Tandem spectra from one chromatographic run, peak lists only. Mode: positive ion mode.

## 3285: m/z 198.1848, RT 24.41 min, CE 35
180.034;29
163.072;22
157.071;23
125.022;24
121.127;55
114.073;35
111.097;39
107.043;41
106.001;41
105.045;50
100.120;37
96.972;100
95.075;45
93.010;35
86.061;24
83.044;92
81.030;44
69.011;44

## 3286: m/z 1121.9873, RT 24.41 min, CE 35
991.187;14
990.100;100
890.137;32
879.018;8
878.114;35
790.050;4
779.045;7
778.158;15
766.123;7
758.188;3
678.325;7
646.220;6
625.443;4

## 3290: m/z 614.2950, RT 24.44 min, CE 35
606.688;7
595.805;100
590.347;33
586.794;25
576.698;17
572.831;46
569.281;5
567.869;6
566.961;27
538.301;16
287.359;16

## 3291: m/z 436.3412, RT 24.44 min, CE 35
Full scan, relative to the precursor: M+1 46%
418.871;5
418.037;6
394.988;4
391.119;100
279.098;5
149.058;4

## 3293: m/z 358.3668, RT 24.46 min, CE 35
355.211;6
343.124;5
342.236;4
341.339;97
339.761;100
338.332;15
330.728;7
326.049;5
325.122;6
322.974;9
321.921;6
317.264;38
310.289;6
297.346;5
285.693;15
232.201;6
162.844;5
106.025;38

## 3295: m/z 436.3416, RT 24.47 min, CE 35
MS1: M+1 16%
418.087;8
394.948;7
391.010;100
148.994;3

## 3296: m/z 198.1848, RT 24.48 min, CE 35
180.069;30
156.939;37
128.104;28
120.088;21
114.028;34
111.101;38
107.042;66
106.008;29
104.987;35
100.107;36
97.053;77
95.045;43
93.096;46
83.027;100
81.044;49
78.968;21
68.953;44
67.026;19

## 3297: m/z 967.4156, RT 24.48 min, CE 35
952.918;39
950.566;80
949.408;100
925.432;18
921.802;36
840.759;34

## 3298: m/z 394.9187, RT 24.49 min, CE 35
377.308;18
376.077;18
369.737;15
359.671;17
353.946;100
353.232;11
351.425;26
349.328;22
339.174;34
307.057;10
292.921;30
288.782;9
283.153;29
278.240;7
265.001;7
257.117;10
255.166;7
252.909;32

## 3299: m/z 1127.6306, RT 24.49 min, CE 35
1090.195;100
896.158;55
573.033;87

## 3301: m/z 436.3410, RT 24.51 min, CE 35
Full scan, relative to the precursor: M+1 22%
418.846;4
417.822;7
394.840;10
391.768;4
391.035;100
278.760;4

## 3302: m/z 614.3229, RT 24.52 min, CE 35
597.695;96
596.742;70
595.526;100
591.179;41
590.493;10
577.310;56
576.133;9
573.012;73
567.237;7
552.082;31
293.136;37

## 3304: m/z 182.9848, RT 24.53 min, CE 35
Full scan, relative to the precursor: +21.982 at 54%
141.885;100

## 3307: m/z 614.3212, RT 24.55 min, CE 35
596.785;35
595.635;100
589.948;67
588.995;32
586.635;25
585.748;18
584.512;27
577.548;71
570.737;91
367.221;17
357.275;53
286.804;60
227.111;22
224.956;67
221.167;29

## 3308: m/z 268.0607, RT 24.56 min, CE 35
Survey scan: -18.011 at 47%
250.016;22
227.000;18
225.106;5
223.914;3
212.026;100

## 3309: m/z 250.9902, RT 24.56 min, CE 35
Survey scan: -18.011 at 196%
236.081;6
234.960;20
233.011;100
228.003;13
227.142;21
210.876;4
210.035;70
208.883;61
206.986;3
195.136;4
181.167;6
180.074;10
174.972;20
173.065;5
137.083;4
135.984;9
117.045;7
107.046;3

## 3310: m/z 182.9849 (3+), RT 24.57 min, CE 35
141.879;100

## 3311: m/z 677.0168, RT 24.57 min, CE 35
667.743;62
662.566;11
659.194;52
658.183;48
651.950;28
641.081;67
635.727;100
630.573;39
614.733;18
558.376;8
544.569;21
448.474;9

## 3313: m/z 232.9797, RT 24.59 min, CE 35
218.015;15
209.782;20
191.872;100
176.972;3

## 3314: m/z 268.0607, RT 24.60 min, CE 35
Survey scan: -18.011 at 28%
253.161;6
252.260;4
250.230;23
244.883;4
226.938;31
225.824;4
212.134;100
196.249;3

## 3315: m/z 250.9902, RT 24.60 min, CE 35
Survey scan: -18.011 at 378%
236.065;6
235.043;17
232.982;100
227.997;13
226.841;17
223.030;8
209.919;65
208.974;52
194.941;4
193.096;4
181.080;7
174.811;15
136.046;9
116.958;3
98.984;3

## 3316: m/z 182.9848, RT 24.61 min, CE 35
141.878;100

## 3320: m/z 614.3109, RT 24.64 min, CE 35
604.888;18
596.842;47
595.674;100
593.170;8
575.954;6
572.919;27
567.969;15
567.286;11
527.970;21
516.776;10
504.063;5
478.080;13
425.521;15
345.146;8
267.182;7
266.102;9
252.036;23
221.113;8

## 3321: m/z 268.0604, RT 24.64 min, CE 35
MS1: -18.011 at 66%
252.107;4
250.065;21
244.832;4
227.100;16
212.157;100
156.107;3

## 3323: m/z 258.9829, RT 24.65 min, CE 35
241.145;8
217.951;100
184.879;3

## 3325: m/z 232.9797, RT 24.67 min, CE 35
218.002;14
209.800;19
191.851;100

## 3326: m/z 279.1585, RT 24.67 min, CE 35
260.863;13
237.785;21
205.019;100
167.006;7
149.055;27

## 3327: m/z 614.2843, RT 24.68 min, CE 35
596.223;43
595.116;100
587.026;30
578.987;29
574.519;9
552.357;16
549.782;9
524.034;11
265.126;16

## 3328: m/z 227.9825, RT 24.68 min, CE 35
210.055;13
204.816;3
186.853;100

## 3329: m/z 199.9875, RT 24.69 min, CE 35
181.952;4
158.859;100

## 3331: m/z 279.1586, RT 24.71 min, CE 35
260.947;12
237.986;19
204.841;100
167.014;7
149.082;28

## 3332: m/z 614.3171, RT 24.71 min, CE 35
608.648;36
604.704;97
596.897;67
595.843;68
591.545;56
587.814;62
586.917;74
579.707;20
574.398;100
572.757;67
568.437;66
542.808;51
533.867;45
503.440;95
459.352;20
371.286;20
314.906;83
286.873;44

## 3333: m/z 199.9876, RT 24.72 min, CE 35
182.054;4
158.955;100

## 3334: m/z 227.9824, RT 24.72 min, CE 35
210.056;7
204.914;3
186.848;100

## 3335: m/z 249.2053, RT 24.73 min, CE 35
231.123;31
220.915;3
207.897;16
204.895;7
203.021;11
174.877;7
173.012;100
135.120;3
132.927;3
117.078;13
115.077;23
100.960;9

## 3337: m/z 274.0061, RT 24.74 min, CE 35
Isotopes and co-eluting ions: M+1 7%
267.803;18
257.046;15
256.037;71
255.106;46
253.968;18
250.952;26
239.157;11
232.996;100
217.177;18
214.045;12
191.071;26
189.160;16
187.155;16
176.841;17
172.069;20
131.033;12
109.019;12
94.926;13

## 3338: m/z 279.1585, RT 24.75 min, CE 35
261.109;8
237.934;16
204.857;100
167.011;7
148.948;24

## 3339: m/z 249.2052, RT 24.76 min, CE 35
231.181;35
229.083;4
225.982;4
221.060;4
208.158;9
204.973;4
203.013;6
193.082;11
191.159;3
189.003;3
175.084;10
173.015;100
161.012;3
137.149;4
133.074;6
116.973;16
115.016;25
100.919;10

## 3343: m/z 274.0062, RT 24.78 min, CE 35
258.185;8
257.096;12
256.083;71
255.214;63
251.058;29
244.982;11
243.153;12
233.096;100
230.032;11
229.016;15
215.171;19
214.190;14
189.080;29
185.037;13
174.966;10
168.100;9
163.145;11
149.012;21

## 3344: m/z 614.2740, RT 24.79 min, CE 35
604.747;100
599.243;16
596.905;22
595.504;45
594.039;28
590.888;16
583.815;29
578.809;19
577.949;35
576.026;15
572.245;30
568.082;33
539.958;35
431.084;17
357.370;14
331.869;66
313.390;26
177.137;20

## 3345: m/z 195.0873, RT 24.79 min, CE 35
176.910;43
163.003;3
151.017;5
138.102;100
133.067;5
89.015;3

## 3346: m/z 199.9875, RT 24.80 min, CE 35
181.997;4
158.950;100
111.039;3

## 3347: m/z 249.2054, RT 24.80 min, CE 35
233.071;5
231.034;28
221.059;9
209.083;6
207.963;13
206.827;3
203.140;6
193.105;9
189.222;3
175.000;5
172.971;100
161.087;4
133.002;3
116.916;10
114.865;34

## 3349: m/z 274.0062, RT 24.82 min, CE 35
259.189;6
257.087;5
256.071;68
255.206;37
251.053;29
238.179;5
233.032;100
230.094;6
217.258;9
215.959;9
204.184;5
203.243;5
174.020;5
173.049;6
171.079;9
162.970;12
148.975;13
143.979;6

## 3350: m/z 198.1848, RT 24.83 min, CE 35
179.923;29
157.060;40
128.048;35
124.986;25
121.123;60
114.082;30
111.090;34
107.039;42
106.024;41
105.005;49
97.053;96
94.972;43
93.124;41
83.039;100
80.963;58
72.050;25
68.991;43
67.040;31

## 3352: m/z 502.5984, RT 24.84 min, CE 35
490.757;14
485.773;16
485.152;100
484.308;83
475.046;19
471.134;25
466.070;9
461.043;70
456.057;73
448.362;21
429.843;22
422.290;7
376.851;14
349.378;12
281.225;9
207.801;5

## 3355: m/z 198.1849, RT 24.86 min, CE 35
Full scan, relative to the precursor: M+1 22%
180.047;49
156.973;35
128.128;28
121.114;50
120.117;26
113.998;37
111.107;36
107.100;52
106.073;28
104.977;52
100.099;25
97.014;100
95.104;33
92.978;55
82.981;90
81.057;45
72.084;24
68.971;47

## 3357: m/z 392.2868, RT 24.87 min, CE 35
375.242;27
373.882;17
363.781;26
352.081;8
351.022;26
347.067;9
345.872;8
333.898;12
330.760;16
317.737;6
303.087;7
280.127;30
278.837;33
270.248;7
258.892;12
166.912;47
150.034;40
149.057;100

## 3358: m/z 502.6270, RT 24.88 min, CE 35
486.086;31
484.986;100
484.116;92
476.117;14
467.229;31
459.390;13
458.511;7
457.130;63
455.981;80
443.870;18
431.387;18
428.360;17
418.803;18
416.389;19
411.335;26
407.013;13
405.223;16
341.237;38

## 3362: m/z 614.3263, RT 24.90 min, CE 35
596.550;37
595.531;40
587.979;34
573.560;15
572.907;100
570.997;55
568.363;28
567.680;67
551.703;52
357.389;20
355.142;24
230.805;15

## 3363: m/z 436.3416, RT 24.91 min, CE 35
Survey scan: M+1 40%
418.077;5
391.062;100
390.175;7
148.898;4

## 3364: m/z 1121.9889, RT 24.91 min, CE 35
991.226;13
990.114;100
890.884;9
890.113;28
878.133;24
858.154;6
790.221;9
778.092;4
766.265;5
665.970;5
645.987;3
566.144;4

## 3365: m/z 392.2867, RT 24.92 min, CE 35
375.294;13
374.161;30
373.209;13
367.004;4
365.188;7
361.357;7
350.931;30
345.950;9
335.660;4
302.675;14
294.999;10
280.250;6
246.967;4
190.923;5
167.833;13
166.978;29
150.079;74
148.963;100

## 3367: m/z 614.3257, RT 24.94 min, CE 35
598.788;76
597.456;80
595.912;100
595.138;56
594.086;18
584.278;15
572.734;85
568.283;30
534.700;10
522.762;67
506.857;16
504.304;14
487.169;44
484.879;24
335.399;49
272.041;21

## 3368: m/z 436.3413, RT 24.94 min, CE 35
418.160;18
394.994;7
391.214;100

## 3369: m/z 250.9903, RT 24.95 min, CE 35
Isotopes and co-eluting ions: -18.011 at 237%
235.008;14
233.765;8
232.911;100
227.920;24
226.821;22
215.104;6
210.010;76
208.931;64
205.019;5
181.065;6
180.101;14
174.864;19
174.123;4
172.977;8
150.930;8
137.068;6
136.169;9
116.995;6

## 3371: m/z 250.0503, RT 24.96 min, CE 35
233.929;8
231.917;7
226.852;30
211.086;3
208.951;100
174.205;4
173.046;6
136.099;6

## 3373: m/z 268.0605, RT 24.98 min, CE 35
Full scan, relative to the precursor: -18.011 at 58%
252.220;7
250.039;28
244.985;6
240.012;4
236.023;3
226.889;16
212.122;100

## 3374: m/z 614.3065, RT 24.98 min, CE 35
604.862;68
597.018;100
596.186;70
589.625;23
578.789;11
576.247;67
572.311;33
571.485;19
568.124;24
553.085;21
539.624;57
527.242;15
520.483;26
509.442;28
508.056;16
438.184;15
359.329;29
316.269;26

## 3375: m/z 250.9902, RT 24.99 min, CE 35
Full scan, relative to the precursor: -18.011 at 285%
236.126;8
234.886;21
232.968;100
227.893;34
226.844;16
223.037;7
210.036;88
208.921;84
195.079;6
191.027;5
181.105;8
180.131;12
175.006;27
174.187;10
150.921;5
137.041;8
136.073;13
116.876;4

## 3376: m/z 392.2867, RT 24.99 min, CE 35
375.269;12
373.887;31
356.393;6
350.887;19
347.020;7
346.160;27
336.311;6
302.906;8
288.165;7
279.870;52
279.109;21
276.168;9
261.860;10
245.101;7
167.936;22
167.042;35
150.038;63
148.963;100

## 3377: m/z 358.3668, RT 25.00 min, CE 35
340.336;100
316.821;4
101.946;4

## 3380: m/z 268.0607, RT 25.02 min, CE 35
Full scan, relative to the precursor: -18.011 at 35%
249.975;36
240.217;3
227.048;22
212.109;100
165.180;3

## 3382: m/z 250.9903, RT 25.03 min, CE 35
235.992;7
234.991;22
233.028;100
232.032;4
229.899;4
227.931;9
226.922;9
223.176;9
222.260;4
210.027;71
208.986;56
205.037;6
194.162;4
191.246;5
180.108;8
175.017;16
174.066;4
136.160;5

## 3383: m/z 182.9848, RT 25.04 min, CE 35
141.903;100

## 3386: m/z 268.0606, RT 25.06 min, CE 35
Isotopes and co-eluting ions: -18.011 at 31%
252.143;9
249.927;27
244.792;14
240.027;3
238.951;4
227.013;19
226.263;9
212.106;100
97.021;5

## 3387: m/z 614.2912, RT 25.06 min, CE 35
598.832;14
597.625;24
596.729;24
595.707;53
591.368;45
580.215;37
573.547;11
572.797;100
571.251;14
568.213;9
560.637;16
481.347;17
462.996;11
346.340;18
323.321;5
175.090;13

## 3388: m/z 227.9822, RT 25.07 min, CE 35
210.036;10
186.872;100

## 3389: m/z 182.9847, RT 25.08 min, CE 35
141.947;100

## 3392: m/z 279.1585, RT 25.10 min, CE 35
261.055;10
255.713;3
237.818;31
204.815;100
166.912;9
149.060;33

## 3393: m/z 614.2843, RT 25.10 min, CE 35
596.958;32
595.892;100
589.655;24
585.033;19
572.595;11
569.093;6
568.038;22
476.987;14
469.961;17
385.401;27
316.264;34
284.132;4
199.900;7

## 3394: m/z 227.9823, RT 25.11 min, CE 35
210.019;11
209.068;3
207.067;3
186.930;100

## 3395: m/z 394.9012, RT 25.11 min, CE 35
380.970;12
380.231;14
377.327;63
365.216;9
359.163;19
357.831;8
353.979;100
352.823;10
352.128;12
351.410;13
349.012;25
347.970;22
339.180;11
310.806;17
293.177;21
227.170;9
188.190;18
150.053;17

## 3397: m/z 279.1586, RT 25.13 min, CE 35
260.958;6
238.013;21
237.216;5
204.813;100
167.010;11
148.990;34

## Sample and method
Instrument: LTQ-FT (Thermo Fisher Scientific)
This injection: a blank or control run
Title: LC-MS analysis of parsley
